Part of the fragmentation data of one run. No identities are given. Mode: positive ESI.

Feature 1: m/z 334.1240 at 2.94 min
216.0096 100
116.0544 94
120.0776 94
136.0769 84
252.9572 79
181.0874 77
101.0681 74
144.9903 71
162.9997 71
101.0745 66
160.0936 61
101.0617 35
101.0809 32
211.1275 32

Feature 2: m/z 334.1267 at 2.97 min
149.0873 100
249.0831 82
211.0721 80
149.0563 77
172.0496 69
111.0465 62
193.0828 62
189.0969 55
231.0968 55
153.0921 52
186.0958 49
215.1423 42
170.0146 40
199.0321 34

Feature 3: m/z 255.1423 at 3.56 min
147.0702 100
181.0618 99
166.0873 98
116.0134 72
105.0721 69
113.9702 69
139.0790 65
186.1218 65
216.1216 44
219.1010 44
207.0682 25
169.1214 24

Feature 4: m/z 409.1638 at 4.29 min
152.0723 100
99.0795 90
172.0746 90
213.1812 85
269.1170 85
394.1106 85
152.0801 84
193.0652 83
213.1905 81
381.2060 81
172.0829 77
195.0647 77
201.0802 77
276.0797 77

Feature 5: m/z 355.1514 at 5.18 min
158.1149 100
155.0472 99
195.1180 99
215.0958 94
155.0393 93
119.0706 88
177.1012 84
253.1492 84
320.1436 84
320.1549 84
215.0865 83
158.1069 82
195.1091 78
315.0728 77

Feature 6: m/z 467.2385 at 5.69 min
119.0844 100
283.1420 87
284.1582 85
218.0587 84
268.1281 80
241.1189 79
254.1405 76
419.8352 73
280.1575 70
269.1274 67
282.9176 66
436.8966 65
275.0570 64
255.1337 63

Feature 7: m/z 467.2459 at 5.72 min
209.1389 100
129.0934 79
317.1957 75
123.0889 74
187.1456 72
197.1103 71
222.1291 69
232.1988 68
186.1045 67
299.1578 64
307.2195 64
263.1594 63
244.0568 62
164.1369 58

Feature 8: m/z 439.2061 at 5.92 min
301.0943 100
437.1888 93
437.2552 81
231.1451 76
269.1170 73
116.0681 69
229.1314 66
312.1709 66
309.0814 65
302.1201 63
321.1443 62
339.1686 60
245.1395 58
121.0609 56

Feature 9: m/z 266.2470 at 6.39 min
167.0628 100
172.0829 85
211.1275 67
149.9494 66
136.0695 65
197.1103 65
213.0792 60
163.0645 55
235.1307 48
129.0646 46
169.1214 37
131.9669 31
117.9850 29
141.1841 24

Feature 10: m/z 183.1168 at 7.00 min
116.9250 100
134.0618 89

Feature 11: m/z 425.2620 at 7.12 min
423.2125 100
423.1994 94
323.2077 80
198.1013 79
423.2255 68
226.0844 67
244.1461 67
361.1768 67
137.0640 66
225.1208 66
226.0939 65
361.1888 65
379.2863 64
163.1619 63

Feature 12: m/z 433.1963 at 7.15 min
307.2195 100
177.1012 98
259.1054 98
147.0702 84
288.1010 84
223.0767 82
97.0918 78
97.0981 78
189.0620 74
252.1901 72
107.0868 71
317.1392 71
180.1059 70
431.2333 70

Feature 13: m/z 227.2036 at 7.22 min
105.0656 100
131.0782 93
105.0461 65
189.8575 11

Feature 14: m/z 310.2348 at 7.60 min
158.1868 100
167.9670 90
174.0799 60
211.1183 44
169.9566 42
293.0812 37
151.1183 25
231.2030 20

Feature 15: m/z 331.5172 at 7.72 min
246.1449 100
223.1621 64
215.1517 54
247.1723 52
220.0986 51
303.1808 51
245.1395 48
196.0862 46
274.1309 46
288.1656 46
271.1630 37
124.9917 30
298.1809 23

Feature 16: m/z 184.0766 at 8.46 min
118.9597 100
165.0984 82

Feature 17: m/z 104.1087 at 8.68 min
102.4391 100

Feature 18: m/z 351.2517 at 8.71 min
290.6940 100
107.1065 99
204.8534 95
109.0278 90
131.0782 75
222.0534 71
163.0646 57
303.1697 47
295.0743 38
254.1202 30
226.8681 25

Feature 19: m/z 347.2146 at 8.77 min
343.4042 100
128.1499 69
213.1534 61
285.0475 54
183.1101 53
127.1166 44
193.0564 41
135.0785 38
157.8594 27
191.0320 24
199.1486 23

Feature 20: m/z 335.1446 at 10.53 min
155.0314 100
169.0141 96
209.0471 93
192.9681 89
179.0761 88
150.0583 87
165.0250 85
182.9726 83
119.9663 81
291.1707 73
113.0567 71
140.9956 71
187.0240 68
125.9877 61

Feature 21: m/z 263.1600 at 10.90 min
139.9943 100
175.0701 88
97.0418 84
184.9885 84
145.9785 82
144.0283 77
123.0044 73
129.0646 70
148.0423 70
149.0564 69
107.0408 66
97.0355 65
109.0743 64
136.0621 55

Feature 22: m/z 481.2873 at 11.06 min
125.0059 100
130.0477 92
317.2750 78
464.2612 77
170.9932 73
123.1171 68
166.0792 67
129.0069 66
224.0834 63
141.1464 62
211.0445 61
403.1773 39
411.3804 38
344.2050 37

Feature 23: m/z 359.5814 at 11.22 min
135.1081 100
97.0668 96
97.0730 94
226.1226 84
97.0981 79
121.1029 74
183.1273 72
131.9669 67
95.0809 66
97.0918 66
188.1201 62
95.0871 61
97.0793 61
97.0605 59

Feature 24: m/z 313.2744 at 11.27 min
170.9849 100
197.1192 87
211.1368 72
98.9910 49
98.9847 43
98.9973 28
98.9783 15

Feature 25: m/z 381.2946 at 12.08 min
161.0917 100
140.9880 99
379.1751 75
197.1192 66
213.1812 50
105.0721 43
338.3153 34
306.0740 28
324.9342 18

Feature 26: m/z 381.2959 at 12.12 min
135.1228 100
162.0443 88
199.0231 86
226.1130 72
183.1187 68
157.0306 53
119.0706 43
247.0625 38
216.7477 34
161.9230 17

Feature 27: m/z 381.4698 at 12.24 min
112.0325 100
107.1000 85
161.0997 77
95.0871 64
173.0591 57
97.1043 56
240.1534 55
97.0981 54
251.1825 51
95.0809 49
95.0933 40
97.1106 28
226.9638 27
97.0918 24

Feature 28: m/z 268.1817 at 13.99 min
197.0925 100
197.1014 94
197.0836 51
197.1103 51
197.1192 22
197.1282 16

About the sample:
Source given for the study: Fungi
Instrument: micrOTOF
Preparation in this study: Crude extracts of fungal pure cultures analysed by UPLC-HR-ESI-MS/MS on a micrOTOF instrument.
Setting: root endosphere of plants, Europe
Material: crude extract of pure culture
Method: UPLC-HR-ESI-MS/MS micrOTOF
Dataset: Metabolomics-based chemotaxonomy of root endophytic fungi - UPLC-HR-ESI-MS/MS dataset
